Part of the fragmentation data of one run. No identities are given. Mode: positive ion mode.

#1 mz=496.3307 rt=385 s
```
81.0305(10)
117.0901(5)
124.0866(6)
215.1530(9)
222.9969(5)
233.1753(6)
257.1394(6)
313.2747(8)
345.6874(7)
388.0012(6)
424.7031(7)
430.2844(5)
494.3312(6)
496.3346(100)
```

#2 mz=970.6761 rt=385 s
```
176.8743(11)
226.9479(9)
315.0811(11)
346.9979(9)
365.2017(10)
484.9676(12)
538.1802(13)
683.4171(15)
774.8554(12)
793.3377(12)
841.5193(9)
965.5295(11)
967.5175(9)
970.6798(100)
```

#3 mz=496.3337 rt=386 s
```
114.0451(6)
139.0172(6)
186.1265(6)
233.1577(6)
260.0640(10)
315.2844(6)
334.2526(7)
385.1239(7)
393.2336(9)
486.8131(7)
487.0026(6)
493.2395(9)
493.8254(6)
496.3341(100)
```

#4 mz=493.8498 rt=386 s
```
83.0467(52)
117.0931(100)
159.0625(46)
175.1374(58)
186.1231(72)
221.0727(70)
242.2848(48)
249.8745(56)
249.9420(42)
262.1040(56)
288.9268(44)
343.1768(44)
350.9336(48)
371.2203(50)
```

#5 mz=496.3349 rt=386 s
```
117.0904(9)
226.1770(4)
233.1737(9)
256.8954(4)
285.3012(4)
286.9504(5)
319.1920(5)
322.9865(5)
331.2057(4)
370.2052(7)
400.9538(4)
419.2899(4)
493.3409(9)
496.3359(100)
```

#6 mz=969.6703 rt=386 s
```
120.0804(5)
120.9849(5)
204.0710(6)
362.1829(6)
430.2566(7)
487.2964(6)
489.1406(6)
540.2368(6)
555.3343(6)
644.9645(6)
853.5572(6)
901.3597(6)
966.7859(10)
969.6794(100)
```

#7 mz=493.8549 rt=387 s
```
99.0250(79)
111.0238(79)
175.1388(73)
199.0903(79)
226.0942(85)
232.1240(88)
297.1138(85)
302.0283(85)
313.1946(100)
331.0562(73)
356.1332(91)
359.9047(88)
364.2951(79)
428.9526(70)
```

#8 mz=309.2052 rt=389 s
```
107.0856(8)
156.0961(8)
170.1620(7)
181.9678(8)
184.1663(6)
210.9575(8)
214.8760(7)
216.8939(5)
221.9439(5)
231.9414(5)
289.1870(7)
292.2555(6)
307.1780(6)
309.2029(100)
```

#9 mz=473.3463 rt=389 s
```
87.0425(6)
99.0858(9)
106.9703(8)
239.0328(10)
239.2356(10)
329.2459(6)
345.2080(8)
363.2000(8)
419.2468(7)
427.7773(9)
430.9550(10)
432.9646(10)
437.9163(8)
473.3522(100)
```

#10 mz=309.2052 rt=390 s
```
98.1055(8)
98.9666(8)
99.1174(10)
105.0026(8)
121.0911(7)
139.0917(8)
141.9685(8)
147.1149(8)
191.1881(7)
230.8645(9)
263.9727(10)
268.3024(8)
285.0715(8)
309.2064(100)
```

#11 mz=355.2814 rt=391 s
```
100.0763(70)
117.0763(63)
121.0652(51)
131.0832(65)
184.0751(60)
195.0974(100)
205.1651(74)
282.2867(84)
293.0770(74)
297.9636(81)
315.3089(77)
321.1543(67)
331.3007(95)
353.1473(53)
```

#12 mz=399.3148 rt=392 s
```
124.0489(6)
197.0825(5)
238.1151(5)
243.0162(6)
284.1159(6)
307.8961(4)
314.9303(5)
330.9016(7)
335.0487(4)
349.1504(4)
352.3566(4)
358.2114(6)
397.2549(6)
399.3112(100)
```

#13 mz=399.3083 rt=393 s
```
135.9070(5)
161.1303(4)
204.9848(4)
222.0504(3)
253.9150(4)
257.2433(3)
283.2529(4)
293.9930(6)
310.2850(4)
316.2325(5)
337.1074(4)
383.1124(4)
397.2281(5)
399.3121(100)
```

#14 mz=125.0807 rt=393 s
```
84.9581(100)
115.9625(21)
119.9465(18)
```

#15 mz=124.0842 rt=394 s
```
107.0626(7)
113.9630(7)
124.0865(100)
```

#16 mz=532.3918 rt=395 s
```
152.1617(68)
153.0528(64)
153.9624(86)
193.1148(100)
214.1198(93)
215.0710(89)
232.0968(79)
308.9266(93)
354.9146(82)
362.9306(100)
385.8816(64)
397.9371(79)
442.9077(75)
445.9066(93)
```

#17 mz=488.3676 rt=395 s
```
80.9519(6)
145.1055(6)
158.9851(7)
264.9180(5)
269.0980(7)
300.2631(8)
316.7180(7)
337.2733(6)
340.2491(7)
401.8354(6)
406.0092(6)
458.5525(11)
464.2068(6)
488.3644(100)
```

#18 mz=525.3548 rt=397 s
```
106.0484(6)
133.0877(11)
147.1092(5)
155.0151(6)
173.0271(7)
221.1299(6)
327.2229(6)
339.2903(7)
341.2999(18)
342.3463(6)
421.2741(8)
508.2893(7)
509.4108(6)
525.3562(100)
```

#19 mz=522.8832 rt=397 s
```
117.0895(100)
142.0531(49)
158.0377(62)
186.1227(55)
187.1251(57)
215.1411(53)
233.1734(77)
339.2873(47)
341.3037(98)
342.3118(64)
476.9930(58)
514.3718(70)
520.1417(47)
521.3446(74)
```

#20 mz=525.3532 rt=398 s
```
88.0390(8)
106.0520(14)
117.0881(7)
175.1313(7)
177.1365(5)
233.1759(7)
339.2938(7)
340.2994(7)
341.3043(20)
342.3140(13)
354.2989(6)
508.3186(6)
523.3685(7)
525.3531(100)
```

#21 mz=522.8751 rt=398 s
```
89.0596(49)
106.0463(51)
144.0343(88)
198.0980(73)
207.0595(41)
208.8598(51)
215.1486(53)
283.1741(43)
286.2339(47)
329.1613(51)
341.3010(100)
446.8834(49)
498.9312(43)
506.3534(57)
```

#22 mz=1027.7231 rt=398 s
```
118.0954(7)
169.0993(8)
280.9007(7)
312.0865(12)
329.1557(8)
623.8466(7)
731.0583(5)
846.0693(5)
868.4796(5)
986.0745(6)
990.9423(8)
1013.4255(6)
1023.7444(10)
1027.7129(100)
```

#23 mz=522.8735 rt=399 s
```
106.0487(85)
140.9970(51)
175.1339(100)
177.1129(68)
186.0184(51)
203.1106(70)
273.1952(77)
291.2136(62)
307.8884(53)
313.2080(51)
326.0656(64)
341.3061(92)
427.9510(64)
504.3759(70)
```

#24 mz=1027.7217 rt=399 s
```
286.9850(4)
303.2685(5)
320.9749(6)
416.8191(8)
437.1803(5)
478.9681(6)
642.0908(6)
674.5898(6)
701.6764(5)
709.9923(6)
711.2706(5)
981.5912(6)
1023.7516(9)
1027.7222(100)
```

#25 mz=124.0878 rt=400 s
```
123.0924(13)
124.0201(5)
124.0486(8)
124.0858(100)
```

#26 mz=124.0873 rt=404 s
```
123.0686(4)
123.0890(14)
124.0666(3)
124.0873(100)
```

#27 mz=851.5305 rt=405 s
```
88.0383(9)
122.9353(7)
160.0591(11)
234.8804(10)
286.9936(8)
484.2694(8)
569.4157(9)
609.7410(10)
642.8333(11)
747.5212(8)
752.2544(10)
777.9919(8)
804.0732(10)
851.5421(100)
```

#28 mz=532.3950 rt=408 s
```
100.0881(29)
108.0863(30)
117.0920(71)
120.9666(42)
161.0928(37)
175.1320(100)
233.1755(62)
329.1390(29)
340.2982(33)
351.6768(30)
475.1985(30)
510.3864(39)
522.8255(53)
532.3952(87)
```

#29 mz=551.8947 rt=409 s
```
81.0311(62)
117.0932(57)
175.0915(60)
202.9856(69)
208.0015(100)
215.1518(86)
234.8459(62)
288.1907(74)
382.3396(60)
436.2838(57)
437.0648(71)
446.9787(57)
495.1971(71)
551.8909(81)
```

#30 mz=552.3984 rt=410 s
```
99.0780(55)
117.0880(75)
175.1334(71)
186.1249(57)
215.0237(49)
215.1400(59)
233.1749(49)
242.2803(90)
278.8981(100)
282.1824(49)
291.1091(75)
367.3277(69)
535.2706(63)
550.6188(51)
```

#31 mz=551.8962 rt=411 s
```
117.0895(100)
118.0959(24)
215.1495(20)
244.1666(44)
259.9313(19)
286.0481(18)
291.2237(19)
329.1938(17)
332.9482(15)
363.0395(16)
391.2639(19)
447.3011(30)
461.2140(20)
543.8853(32)
```

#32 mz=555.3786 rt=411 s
```
117.0921(14)
156.0126(11)
232.0577(10)
291.2000(12)
301.2758(9)
354.9840(9)
376.9892(13)
495.9765(9)
515.3345(10)
533.0672(10)
543.8967(9)
546.9485(15)
546.9869(9)
555.3755(100)
```

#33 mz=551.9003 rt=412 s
```
115.0798(52)
117.0924(66)
166.9326(56)
186.1250(100)
204.9414(62)
234.0853(84)
244.1599(70)
273.1817(60)
309.2269(62)
354.2626(58)
361.9382(76)
369.2781(56)
532.4048(54)
545.8856(62)
```

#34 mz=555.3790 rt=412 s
```
88.0331(12)
157.0947(13)
186.1215(24)
215.1528(19)
244.2930(12)
262.0537(12)
295.3011(16)
304.1451(15)
310.9026(12)
330.2082(13)
367.0233(14)
497.5716(20)
540.8839(13)
555.3744(100)
```

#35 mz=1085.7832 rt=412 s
```
305.0841(47)
368.8584(43)
472.2322(59)
472.8981(43)
505.3554(51)
534.9654(65)
948.9746(43)
971.6285(63)
1019.0441(47)
1038.6296(57)
1054.0482(59)
1074.8115(100)
1082.2897(43)
1082.9337(47)
```

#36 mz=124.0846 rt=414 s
```
79.0556(5)
111.0153(6)
124.0873(100)
```

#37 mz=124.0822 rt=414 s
```
83.0622(5)
106.0735(7)
110.8497(7)
115.9552(5)
124.0862(100)
```

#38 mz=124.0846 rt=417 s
```
116.9728(4)
124.0876(100)
```

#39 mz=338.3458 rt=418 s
```
125.0940(53)
149.0710(49)
156.1384(76)
191.1011(82)
244.0383(62)
259.9670(49)
271.9593(44)
293.8585(49)
299.0050(38)
322.3212(47)
327.6517(58)
338.3497(100)
```

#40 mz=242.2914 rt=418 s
```
85.1000(67)
135.1190(91)
137.0901(48)
191.1097(79)
197.1177(100)
217.1265(67)
```

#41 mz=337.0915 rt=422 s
```
80.9433(63)
85.1015(46)
100.0759(46)
111.1117(63)
123.1186(49)
142.1226(89)
143.1286(63)
247.1622(51)
249.1543(100)
297.9805(66)
314.8950(46)
321.3169(49)
322.3195(66)
335.0011(91)
```

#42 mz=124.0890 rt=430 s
```
82.0677(4)
83.0609(3)
116.9729(2)
119.0442(2)
124.0872(100)
```

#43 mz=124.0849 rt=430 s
```
81.0740(4)
95.0613(4)
124.0869(100)
```

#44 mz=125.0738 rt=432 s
```
99.0887(100)
```

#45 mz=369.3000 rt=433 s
```
103.0876(9)
117.0915(6)
190.0220(7)
218.1968(5)
234.0782(7)
265.2509(6)
267.0696(9)
333.2495(6)
367.2033(7)
367.2820(10)
369.2965(100)
```

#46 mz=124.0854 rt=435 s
```
83.0506(2)
97.0277(2)
107.0173(3)
108.8576(3)
124.0877(100)
```

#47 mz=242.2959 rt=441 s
```
85.1025(100)
185.8854(32)
201.9931(29)
218.0506(37)
223.1682(30)
224.0923(40)
```

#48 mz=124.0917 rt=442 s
```
95.0892(88)
116.9742(100)
```

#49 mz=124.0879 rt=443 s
```
84.9489(4)
96.0549(5)
115.9455(3)
124.0876(100)
```

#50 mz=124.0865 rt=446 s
```
123.0443(2)
123.0930(13)
124.0370(4)
124.0621(9)
124.0881(100)
124.1217(2)
```

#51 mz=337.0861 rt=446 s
```
81.0689(46)
83.0513(47)
92.9683(36)
97.0639(37)
111.1171(32)
205.9825(36)
216.0379(41)
245.2296(36)
269.0072(42)
273.9269(58)
283.0590(54)
321.3081(39)
331.2123(39)
335.2195(100)
```

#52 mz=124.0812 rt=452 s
```
83.0591(100)
```

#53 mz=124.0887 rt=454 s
```
83.0593(7)
116.9731(3)
124.0872(100)
```

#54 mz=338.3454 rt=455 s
```
83.0840(90)
104.1060(58)
122.1085(79)
127.1487(66)
137.0923(53)
184.0761(50)
242.8404(61)
260.1231(76)
338.3492(100)
```

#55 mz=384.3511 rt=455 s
```
85.0903(9)
100.0502(7)
127.1105(7)
181.0839(8)
191.1874(8)
240.2096(8)
254.2502(7)
258.9865(8)
319.9905(9)
321.2944(9)
321.3134(12)
338.2849(11)
338.3445(100)
340.3495(11)
```

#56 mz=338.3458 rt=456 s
```
82.9445(31)
95.0799(37)
126.1022(28)
156.1322(25)
169.0276(39)
195.1447(31)
198.1866(32)
283.1381(32)
296.2998(31)
321.3168(30)
322.1053(30)
336.1166(24)
338.3434(100)
```

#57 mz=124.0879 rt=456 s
```
83.0573(3)
106.0701(5)
107.0586(6)
124.0872(100)
```

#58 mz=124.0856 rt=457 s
```
83.0620(2)
115.9661(2)
116.9730(4)
124.0876(100)
```

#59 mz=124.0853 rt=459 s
```
107.0636(2)
116.9666(2)
124.0874(100)
```

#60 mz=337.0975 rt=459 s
```
184.0752(30)
184.8939(100)
185.0648(25)
221.8781(39)
227.9961(52)
268.2647(31)
308.9126(34)
310.8968(44)
319.1527(41)
335.2383(39)
```

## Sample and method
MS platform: impact
Sample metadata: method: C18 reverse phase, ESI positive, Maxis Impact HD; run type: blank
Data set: Malawi Legume Study
Keywords: Stool, metabolomics
Accession: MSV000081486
